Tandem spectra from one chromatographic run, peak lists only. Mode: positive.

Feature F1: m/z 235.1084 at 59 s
110.0704 (6), 120.0796 (100), 121.0818 (7), 136.0739 (10), 144.0800 (6), 162.0899 (8), 189.1047 (5), 207.1124 (41), 208.1139 (10), 235.1090 (82)

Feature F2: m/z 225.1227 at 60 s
84.0429 (27), 84.0777 (12), 86.0952 (45), 120.0793 (13), 121.0839 (12), 134.0960 (56), 161.1055 (38), 197.1278 (100), 198.1320 (9), 225.1242 (66)

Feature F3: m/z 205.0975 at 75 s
103.0560 (9), 117.0568 (10), 120.0791 (100), 131.0468 (13), 132.0802 (23), 143.0710 (9), 146.0612 (13), 177.1019 (25), 188.0707 (41), 205.0983 (99)

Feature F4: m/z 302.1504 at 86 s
86.0952 (44), 130.0653 (13), 136.0740 (6), 157.1330 (82), 185.1299 (21), 188.0708 (18), 205.0967 (19), 261.1236 (11), 284.1010 (12), 302.1509 (100)

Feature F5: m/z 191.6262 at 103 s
86.0959 (86), 93.0446 (11), 95.0551 (5), 110.0712 (100), 135.0916 (7), 138.0677 (5), 138.0936 (5), 139.9787 (7), 162.1044 (7), 178.1385 (8)

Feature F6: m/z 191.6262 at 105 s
76.0361 (4), 82.0508 (3), 83.0588 (4), 86.0961 (69), 110.0704 (100), 138.0647 (7), 161.1006 (3), 166.0600 (7), 167.0721 (4), 178.1335 (4)

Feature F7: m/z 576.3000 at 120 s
110.0706 (29), 120.0797 (22), 217.1223 (33), 245.1284 (39), 266.1260 (23), 314.1708 (100), 331.1615 (35), 419.7198 (34), 428.2139 (40), 576.2977 (70)

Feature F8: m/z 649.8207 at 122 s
110.0701 (11), 217.1190 (33), 221.1037 (26), 235.1201 (13), 285.1027 (19), 314.1722 (100), 413.1596 (13), 493.2410 (23), 541.7628 (21), 649.8189 (80)

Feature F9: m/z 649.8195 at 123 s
217.1180 (42), 221.1044 (23), 235.1191 (14), 285.1022 (21), 314.1710 (100), 315.1756 (14), 413.1616 (13), 493.2369 (17), 541.7612 (12), 649.8199 (81)

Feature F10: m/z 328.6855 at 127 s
84.0778 (49), 86.0936 (100), 104.0488 (82), 110.0685 (30), 116.0665 (37), 129.0984 (27), 175.0851 (50), 203.0803 (43), 229.1485 (50), 244.1585 (69)

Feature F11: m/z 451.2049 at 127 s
110.0675 (55), 116.0667 (41), 347.6794 (20), 361.6776 (22), 366.1939 (21), 379.6772 (100), 380.1787 (54), 393.6738 (41), 394.1756 (20), 451.2057 (29)

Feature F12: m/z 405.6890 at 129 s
120.0736 (11), 129.0945 (12), 136.0676 (100), 137.0710 (9), 147.0352 (11), 147.0678 (11), 181.0868 (14), 233.1517 (9), 244.1158 (45), 391.1763 (8)

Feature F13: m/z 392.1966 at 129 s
86.0906 (25), 110.0636 (9), 136.0672 (12), 183.1385 (100), 184.1408 (9), 211.1327 (64), 212.1349 (8), 249.1468 (8), 295.1491 (17), 392.1960 (38)

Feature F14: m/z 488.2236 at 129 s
120.0729 (63), 147.0680 (25), 217.1212 (55), 244.1156 (85), 245.1153 (96), 263.0919 (31), 341.1635 (87), 387.2025 (36), 486.2666 (93), 488.2239 (100)

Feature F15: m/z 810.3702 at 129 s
129.0936 (23), 136.0670 (46), 181.0872 (23), 240.1212 (10), 244.1160 (28), 245.1161 (6), 275.0868 (7), 292.1128 (12), 567.2604 (21), 810.3704 (100)

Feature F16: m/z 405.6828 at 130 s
119.0398 (9), 120.0714 (10), 129.0925 (12), 136.0655 (100), 137.0683 (9), 147.0330 (12), 147.0653 (10), 181.0834 (15), 244.1121 (47), 391.1699 (8)

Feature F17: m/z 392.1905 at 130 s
86.0891 (23), 110.0621 (10), 116.0619 (15), 136.0656 (22), 183.1361 (100), 184.1387 (7), 211.1292 (60), 249.1421 (17), 295.1457 (20), 392.1913 (37)

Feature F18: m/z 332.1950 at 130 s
86.0894 (100), 118.0778 (10), 185.1516 (54), 187.1305 (41), 213.1451 (23), 215.1241 (52), 219.1183 (72), 221.0879 (8), 231.1518 (10), 249.0787 (9)

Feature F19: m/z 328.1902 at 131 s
86.0870 (9), 104.0414 (4), 136.0615 (24), 169.1163 (10), 183.1310 (3), 185.1455 (7), 197.1087 (14), 229.1319 (100), 230.1352 (11), 328.1897 (25)

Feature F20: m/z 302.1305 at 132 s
84.0349 (69), 130.0357 (67), 136.0608 (69), 147.0601 (25), 169.1170 (34), 197.1088 (100), 227.0802 (36), 233.1051 (39), 244.1051 (88), 261.0972 (37)

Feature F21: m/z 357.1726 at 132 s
84.0337 (58), 84.0700 (45), 86.0856 (100), 102.0425 (25), 115.0726 (27), 129.0869 (86), 130.0346 (26), 148.0429 (80), 226.0923 (70), 339.1636 (36)

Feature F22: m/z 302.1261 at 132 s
84.0335 (63), 130.0345 (76), 136.0591 (82), 147.0592 (29), 169.1134 (42), 197.1054 (100), 227.0764 (48), 233.1015 (36), 244.1010 (89), 261.0922 (36)

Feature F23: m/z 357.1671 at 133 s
84.0324 (69), 84.0690 (53), 86.0843 (99), 102.0406 (33), 129.0844 (100), 130.0320 (30), 148.0411 (85), 213.1194 (23), 226.0897 (81), 339.1582 (34)

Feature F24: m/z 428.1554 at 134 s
84.0311 (17), 86.0831 (36), 101.0552 (21), 110.0544 (41), 217.0867 (57), 269.0678 (41), 296.1174 (26), 314.1265 (22), 380.1172 (100), 397.1083 (18)

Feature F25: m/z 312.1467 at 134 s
112.0696 (11), 120.0622 (15), 122.0787 (12), 139.1023 (100), 167.0928 (63), 195.0841 (99), 196.0861 (15), 200.1210 (12), 272.0965 (31), 284.1575 (11)

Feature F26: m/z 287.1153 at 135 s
112.0680 (15), 116.0512 (100), 120.0611 (13), 127.0652 (13), 142.0744 (38), 155.0563 (8), 169.0811 (16), 186.1054 (20), 197.0720 (7), 214.0957 (65)

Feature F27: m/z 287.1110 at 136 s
112.0666 (11), 116.0496 (100), 120.0591 (12), 127.0637 (9), 142.0724 (43), 156.0671 (7), 169.0788 (10), 186.1022 (14), 214.0924 (65), 215.0947 (7)

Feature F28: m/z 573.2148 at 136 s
112.0666 (6), 120.0587 (4), 127.0640 (5), 155.0540 (8), 169.0783 (13), 197.0689 (6), 217.0949 (6), 245.0860 (4), 413.1578 (4), 573.2144 (100)

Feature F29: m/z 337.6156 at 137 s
130.0249 (16), 136.0497 (13), 143.0903 (84), 147.0480 (20), 171.0796 (21), 227.0598 (12), 233.0844 (18), 244.0831 (100), 245.0854 (10), 261.0741 (14)

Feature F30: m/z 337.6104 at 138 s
130.0229 (21), 136.0474 (15), 143.0880 (82), 147.0460 (25), 171.0775 (21), 227.0566 (11), 233.0804 (20), 244.0793 (100), 245.0822 (10), 261.0700 (14)

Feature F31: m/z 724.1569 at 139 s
120.0540 (25), 185.0514 (21), 207.0681 (16), 217.0346 (40), 428.1211 (48), 437.1075 (86), 438.1092 (20), 619.1356 (21), 722.1602 (28), 724.1559 (100)

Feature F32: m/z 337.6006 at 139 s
86.0751 (11), 130.0182 (18), 136.0440 (14), 143.0839 (80), 147.0419 (25), 171.0722 (18), 227.0502 (12), 233.0735 (22), 244.0724 (100), 261.0620 (16)

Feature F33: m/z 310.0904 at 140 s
84.0588 (13), 104.0262 (84), 120.0497 (12), 129.0695 (9), 130.0534 (8), 147.0759 (17), 217.0796 (14), 244.1051 (100), 245.0842 (13), 286.0954 (9)

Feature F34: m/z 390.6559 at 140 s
84.0589 (38), 129.0697 (14), 130.0168 (11), 147.0397 (29), 183.1036 (19), 211.0919 (10), 227.0464 (10), 244.0683 (100), 245.0712 (10), 341.1708 (12)

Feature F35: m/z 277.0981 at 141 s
84.0213 (60), 86.0728 (100), 130.0161 (61), 147.0375 (23), 169.0889 (39), 183.1014 (39), 197.0767 (16), 211.0887 (97), 227.0434 (34), 244.0653 (78)

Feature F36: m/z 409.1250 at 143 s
83.0354 (12), 86.0702 (11), 139.0815 (40), 153.0570 (41), 167.0684 (26), 169.0842 (23), 195.0552 (53), 197.0703 (30), 215.0759 (100), 298.0887 (46)

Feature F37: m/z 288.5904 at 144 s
86.0691 (25), 110.0366 (100), 111.0388 (6), 116.0342 (75), 117.0371 (5), 178.0788 (25), 223.0869 (39), 224.0887 (6), 251.0732 (46), 252.0759 (8)

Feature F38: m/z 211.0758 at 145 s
86.0677 (11), 98.0277 (4), 114.0538 (3), 138.0824 (5), 153.0164 (1), 154.0231 (10), 155.0279 (1), 155.1047 (3), 183.0900 (10), 211.0760 (100)

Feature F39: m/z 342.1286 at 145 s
86.0678 (15), 183.0900 (11), 211.0754 (14), 229.0808 (100), 230.0833 (11), 342.1284 (23)

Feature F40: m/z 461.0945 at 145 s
110.0349 (11), 157.0457 (10), 178.0765 (4), 205.0340 (14), 223.0833 (6), 229.0807 (100), 230.0839 (10), 233.0196 (5), 251.0688 (12)

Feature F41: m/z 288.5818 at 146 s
86.0664 (27), 110.0333 (100), 111.0353 (6), 116.0308 (83), 161.0551 (5), 178.0735 (25), 223.0802 (40), 224.0832 (6), 251.0656 (52), 252.0670 (7)

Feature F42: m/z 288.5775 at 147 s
86.0654 (27), 110.0315 (100), 111.0342 (6), 116.0288 (82), 161.0518 (5), 178.0709 (23), 223.0762 (40), 224.0799 (7), 251.0616 (51), 252.0648 (7)

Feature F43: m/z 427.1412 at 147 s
86.0651 (9), 128.0610 (18), 155.0268 (5), 185.0632 (6), 185.0996 (6), 195.0438 (15), 213.0485 (11), 215.0632 (100), 216.0653 (10), 272.0648 (13)

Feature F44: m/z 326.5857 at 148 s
86.0637 (49), 128.0592 (38), 130.0019 (19), 147.0224 (22), 169.0713 (28), 185.0967 (43), 213.0811 (18), 227.0187 (14), 244.0393 (100), 310.0986 (14)

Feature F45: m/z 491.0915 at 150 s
120.0327 (6), 136.0210 (22), 199.0273 (3), 217.0480 (4), 229.0640 (100), 230.0661 (12), 235.0514 (10), 245.0305 (5), 263.0343 (8), 344.0464 (13)

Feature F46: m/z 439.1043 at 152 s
86.0589 (24), 98.0175 (12), 183.0703 (45), 211.0542 (76), 212.0578 (9), 229.0570 (96), 230.0592 (10), 326.0681 (100), 327.0702 (20), 439.1048 (39)

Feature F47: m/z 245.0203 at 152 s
98.0161 (4), 120.0269 (32), 121.0306 (2), 130.9917 (3), 152.9976 (5), 154.0047 (39), 155.0072 (3), 172.0356 (8), 217.0386 (12), 245.0201 (100)

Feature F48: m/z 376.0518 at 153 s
86.0563 (6), 120.0251 (39), 121.0282 (4), 217.0348 (20), 229.0500 (100), 230.0538 (13), 245.0169 (18), 376.0521 (36)

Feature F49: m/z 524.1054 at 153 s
86.0558 (18), 116.0164 (34), 169.0563 (81), 185.0800 (23), 197.0386 (91), 213.0626 (25), 263.0195 (16), 310.0716 (36), 312.0499 (100), 409.0937 (29)

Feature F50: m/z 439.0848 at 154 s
86.0550 (37), 116.0152 (23), 183.0627 (56), 211.0447 (100), 212.0477 (10), 229.0466 (36), 324.0759 (62), 325.0781 (8), 326.0543 (36), 439.0849 (88)

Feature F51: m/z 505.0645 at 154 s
86.0551 (6), 136.0109 (24), 229.0468 (100), 230.0495 (13), 249.0426 (10), 277.0252 (4)

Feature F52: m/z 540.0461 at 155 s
86.0537 (18), 141.0339 (8), 155.0430 (11), 183.0236 (8), 183.0587 (14), 200.0422 (73), 211.0427 (9), 215.0346 (100), 216.0374 (13), 228.0231 (19)

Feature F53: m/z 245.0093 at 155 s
98.0118 (9), 103.0034 (2), 120.0215 (45), 121.0239 (5), 152.9914 (5), 153.9979 (36), 155.0012 (2), 172.0284 (5), 217.0279 (8), 245.0094 (100)

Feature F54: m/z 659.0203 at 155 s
120.0218 (13), 141.0329 (15), 169.0145 (16), 199.0112 (14), 215.0349 (10), 226.9928 (11), 245.0040 (12), 344.0151 (43), 491.0147 (11), 659.0209 (100)

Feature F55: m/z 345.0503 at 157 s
86.0525 (26), 110.0159 (100), 116.0122 (36), 137.9967 (8), 178.0455 (30), 183.0576 (8), 223.0446 (48), 229.0414 (73), 251.0261 (84), 252.0258 (9)

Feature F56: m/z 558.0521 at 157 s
171.0632 (4), 263.0086 (28), 264.0120 (4), 360.0133 (100), 361.0166 (21)

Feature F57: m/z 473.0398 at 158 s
86.0522 (5), 120.0196 (8), 183.0582 (4), 217.0250 (14), 229.0403 (100), 230.0421 (12), 245.0054 (14), 376.0349 (9), 473.0403 (8)

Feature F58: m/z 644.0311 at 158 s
127.0224 (25), 155.0038 (25), 199.0090 (14), 217.0251 (17), 226.9888 (16), 229.0402 (100), 344.0100 (47), 530.0326 (66), 531.0349 (21), 588.0091 (34)

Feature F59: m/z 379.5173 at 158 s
102.0030 (65), 118.0262 (100), 143.0452 (56), 171.0273 (44), 199.0069 (31), 217.0257 (80), 226.9890 (59), 245.0051 (77), 268.0302 (59), 344.0109 (99)

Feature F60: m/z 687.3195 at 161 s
120.0782 (10), 167.0783 (12), 207.1088 (9), 212.0981 (15), 217.0779 (21), 229.1497 (100), 230.1534 (12), 288.1127 (13), 440.2407 (30), 685.3521 (36)

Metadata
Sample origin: Citrobacter freundii
Instrument: maXis 4G
Run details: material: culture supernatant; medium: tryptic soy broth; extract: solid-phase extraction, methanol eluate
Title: AMG Bloom Attack
